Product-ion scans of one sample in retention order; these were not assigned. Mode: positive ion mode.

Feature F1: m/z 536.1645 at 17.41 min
dominant: 167.055,299.062 | intermediate: 91.057,149.045,281.050,344.976 | minor: 73.047,221.084,223.064,225.042,239.095,283.031,359.028,415.037

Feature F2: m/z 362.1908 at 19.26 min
dominant: 362.191 | intermediate: 90.977 | minor: 80.948,158.964

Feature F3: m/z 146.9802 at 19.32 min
dominant: 123.964,124.015 | intermediate: 64.928,142.025 | minor: 97.008,105.954,122.019,146.980

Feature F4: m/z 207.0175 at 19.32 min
dominant: 115.964 | intermediate: 133.974,184.001 | minor: 84.960,102.956,116.972,156.990,165.991

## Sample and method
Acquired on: Q Exactive
Study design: A library of natural product samples arranged in multi-well plates was profiled by LC-MS/MS in positive mode on a Q Exactive for GNPS spectral library building. No treatment comparison is designed.
Run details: method: Q Exactive, positive mode; run type: blank
Study: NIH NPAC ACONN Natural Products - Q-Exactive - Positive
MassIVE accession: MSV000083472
